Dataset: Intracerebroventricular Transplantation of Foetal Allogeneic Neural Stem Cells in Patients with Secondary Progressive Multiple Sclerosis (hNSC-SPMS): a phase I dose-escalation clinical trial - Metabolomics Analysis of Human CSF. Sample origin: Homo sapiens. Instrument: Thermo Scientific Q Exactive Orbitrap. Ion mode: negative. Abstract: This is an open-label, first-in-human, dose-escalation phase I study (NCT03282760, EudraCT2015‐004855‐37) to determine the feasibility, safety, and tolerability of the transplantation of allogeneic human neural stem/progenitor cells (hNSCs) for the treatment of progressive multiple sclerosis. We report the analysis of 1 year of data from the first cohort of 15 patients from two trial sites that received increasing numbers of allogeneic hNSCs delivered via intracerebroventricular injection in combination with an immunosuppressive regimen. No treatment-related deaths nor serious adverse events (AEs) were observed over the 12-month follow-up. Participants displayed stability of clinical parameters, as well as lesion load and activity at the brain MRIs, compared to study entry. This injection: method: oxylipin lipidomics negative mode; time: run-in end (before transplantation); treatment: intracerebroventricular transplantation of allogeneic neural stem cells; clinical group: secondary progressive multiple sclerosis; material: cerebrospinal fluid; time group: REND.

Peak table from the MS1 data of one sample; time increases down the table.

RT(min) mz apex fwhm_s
0.41 150.0299 6.5e4 15
0.41 205.0727 6.5e4 16
0.41 214.0732 5.3e4 14
0.41 149.0347 5.2e4 15
0.41 228.0889 4.3e4 15
0.41 158.0715 3.2e4 20
0.41 153.0297 3.2e4 10
0.41 244.0841 2.9e4 9
0.41 230.0681 2.1e4 5
0.41 255.1001 2.0e4 6
0.41 158.0456 2.0e4 4
0.41 107.0368 1.9e4 5
0.41 187.0718 1.9e4 12
0.42 120.0191 4.5e4 18
0.42 203.0570 4.0e4 10
0.42 162.0301 3.3e4 10
0.42 147.0304 2.9e4 10
0.42 140.0343 2.6e4 14
0.42 223.0834 2.4e4 9
0.42 249.0995 2.2e4 11
0.42 156.0406 2.0e4 6
0.42 156.9985 1.9e4 3
0.43 122.0348 2.9e5 17
0.43 119.0337 2.1e5 13
0.43 137.0346 1.4e5 16
0.43 119.0239 1.0e5 18
0.43 138.0298 6.3e4 12
0.43 123.0188 6.3e4 17
0.43 158.0351 4.5e4 15
0.43 135.0189 3.9e4 11
0.43 198.0780 3.9e4 18
0.43 194.0566 3.1e4 9
0.43 218.0681 2.9e4 10
0.43 181.0724 2.8e4 10
0.43 209.0676 2.8e4 7
0.43 177.0411 2.7e4 9
0.43 162.0777 2.5e4 10
0.43 221.0678 2.4e4 7
0.43 135.0302 2.3e4 8
0.43 189.0412 2.3e4 6
0.43 160.0618 2.2e4 9
0.43 133.0589 2.0e4 8
0.43 118.0399 1.1e5 19
0.43 111.0187 1.1e5 17
0.43 141.0295 7.1e4 12
0.43 191.0569 6.5e4 12
0.43 216.0888 5.6e4 17
0.43 172.0621 5.3e4 17
0.43 172.0509 4.4e4 16
0.43 217.0728 4.1e4 12
0.43 204.0887 3.8e4 12
0.43 116.0341 3.7e4 12
0.43 182.0565 3.6e4 10
0.43 167.0455 3.2e4 11
0.43 220.0838 3.1e4 10
0.43 200.0936 2.8e4 13
0.43 240.0892 2.7e4 7
0.43 129.0447 2.6e4 23
0.43 242.1046 2.5e4 17
0.43 131.0431 2.4e4 15
0.43 184.0621 2.4e4 12
0.43 126.0186 2.4e4 10
0.43 213.0883 2.4e4 14
0.43 184.0722 2.3e4 10
0.43 139.0615 2.2e4 9
0.43 235.0835 2.2e4 8
0.43 176.0570 2.1e4 7
0.43 243.0999 2.1e4 9
0.43 199.0722 2.0e4 14
0.43 207.0519 2.0e4 4
0.44 145.0511 1.8e5 19
0.44 131.0352 1.6e5 26
0.44 110.0347 1.4e5 26
0.44 133.0509 1.2e5 19
0.44 160.0508 1.2e5 18
0.44 126.0297 5.8e4 17
0.44 231.0885 3.7e4 18
0.44 232.0839 3.5e4 11
0.44 213.0777 3.4e4 20
0.44 208.0724 2.9e4 13
0.44 159.0303 2.8e4 9
0.44 167.0566 2.7e4 10
0.44 181.0612 2.7e4 28
0.44 234.0996 2.5e4 10
0.44 210.0781 2.5e4 11
0.44 226.0732 2.2e4 9
0.44 201.0879 1.9e4 10
0.45 163.0505 3.4e4 15
0.45 129.0294 3.3e4 25
0.45 135.0665 3.1e4 30
0.45 149.0540 2.8e4 13
0.45 170.0563 2.4e4 9
0.45 129.0182 2.0e4 4
0.45 205.9624 2.4e4 27
0.45 258.0999 2.3e4 10
0.45 161.9724 2.1e4 15
0.45 155.0355 2.0e4 6
0.46 169.0862 2.3e4 15
0.46 135.0289 2.3e4 9
0.46 137.0539 1.9e4 6
